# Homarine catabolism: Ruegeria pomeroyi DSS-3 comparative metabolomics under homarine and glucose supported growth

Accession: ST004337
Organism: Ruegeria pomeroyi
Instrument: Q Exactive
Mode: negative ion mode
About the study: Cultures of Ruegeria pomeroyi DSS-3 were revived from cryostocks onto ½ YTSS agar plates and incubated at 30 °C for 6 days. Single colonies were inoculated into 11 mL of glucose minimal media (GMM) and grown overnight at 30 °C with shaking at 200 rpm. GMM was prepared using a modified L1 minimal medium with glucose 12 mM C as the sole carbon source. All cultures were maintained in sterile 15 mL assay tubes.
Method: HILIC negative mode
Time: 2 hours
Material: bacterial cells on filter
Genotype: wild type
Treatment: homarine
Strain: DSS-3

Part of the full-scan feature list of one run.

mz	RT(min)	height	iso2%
157.0149	0.26	3.9e5	-
61.9871	0.38	2.2e6	-
61.9871	0.55	1.8e6	-
61.9871	0.63	1.8e6	-
61.9871	1.09	1.8e6	-
80.9639	1.10	5.8e5	-
61.9871	1.15	1.8e6	-
298.9430	1.29	4.9e5	-
351.0449	1.30	4.3e5	-
567.2294	1.30	3.3e5	-
61.9871	1.42	1.7e6	-
223.0196	1.44	6.0e5	-
61.9871	1.50	2.2e6	-
157.1225	1.50	9.8e5	-
80.9640	1.50	5.5e5	-
212.0746	1.56	3.5e7	-
106.0399	1.56	4.3e6	-
107.0351	1.56	8.1e5	-
91.0289	1.56	5.2e5	-
132.0557	1.56	4.7e5	-
65.0133	1.56	4.0e5	-
145.0511	1.56	3.8e5	-
82.0286	1.56	3.7e5	-
82.0398	1.56	3.6e5	-
92.0242	1.56	3.3e5	-
143.1068	1.57	9.7e5	-
214.0704	1.59	1.6e6	-
213.0780	1.60	3.7e6	-
61.9871	1.70	1.8e6	-
129.0910	1.71	1.4e6	-
159.0838	1.86	3.2e5	-
61.9871	1.87	1.8e6	-
149.0599	1.93	2.6e6	-
224.9846	1.93	3.4e5	-
115.0753	1.95	9.6e6	1
61.9871	1.96	1.8e6	-
81.0446	1.99	1.4e6	-
149.0759	1.99	5.6e5	-
98.9546	2.14	3.7e5	-
169.0079	2.17	3.1e5	-
167.0866	2.20	1.4e6	4
237.1242	2.20	4.9e5	-
101.0596	2.21	2.6e6	-
91.0208	2.21	3.8e5	-
103.0388	2.21	3.7e5	-
209.0451	2.23	1.1e6	-
357.0617	2.23	8.5e5	-
178.0264	2.23	6.4e5	-
121.0284	2.23	6.0e5	-
61.9954	2.24	3.9e6	-
98.9478	2.24	6.7e5	-
132.0557	2.26	4.3e5	-
107.0351	2.27	8.4e5	-
145.0510	2.27	3.4e5	-
61.9871	2.31	1.7e6	-
166.0535	2.32	1.2e6	-
194.9053	2.34	3.1e5	-
61.9871	2.45	1.7e6	-
124.9903	2.58	5.7e5	-
61.9871	2.72	1.7e6	-
61.9871	2.86	1.8e6	-
61.9871	2.91	1.9e6	-
80.9640	2.94	6.1e5	-
82.0398	3.03	5.3e5	-
132.0557	3.03	4.8e5	-
129.0597	3.10	4.6e6	-
106.0399	3.16	4.5e6	-
107.0351	3.16	9.0e5	-
109.0396	3.16	7.4e5	-
145.0510	3.16	3.7e5	-
92.0242	3.16	3.6e5	-
120.0556	3.16	3.2e5	-
91.0289	3.56	4.5e5	-
65.0133	3.56	4.0e5	-
61.9871	3.62	1.7e6	-
110.9746	3.67	3.2e5	-
186.0063	3.68	5.5e5	-
80.9639	3.70	5.1e5	-
61.9871	3.73	1.8e6	-
158.0450	3.78	5.6e5	-
95.9790	3.81	3.5e5	-
82.9529	3.82	5.4e5	-
207.0658	3.93	5.3e5	-
92.0242	4.03	3.6e5	-
61.9871	4.05	1.8e6	-
172.9572	4.06	8.3e5	-
154.9465	4.06	3.4e5	-
98.9478	4.17	5.4e5	-
61.9871	4.25	1.8e6	-
95.9790	4.39	3.8e5	-
106.0399	4.41	3.1e6	-
146.9650	4.67	4.4e5	-
61.9871	4.72	1.7e7	-
62.9841	4.72	3.3e6	-
329.0852	4.83	4.1e5	-
106.0399	4.90	4.9e6	-
83.0238	4.90	1.2e6	-
107.0351	4.90	1.0e6	-
132.0557	4.90	5.6e5	-
145.0510	4.90	4.0e5	-
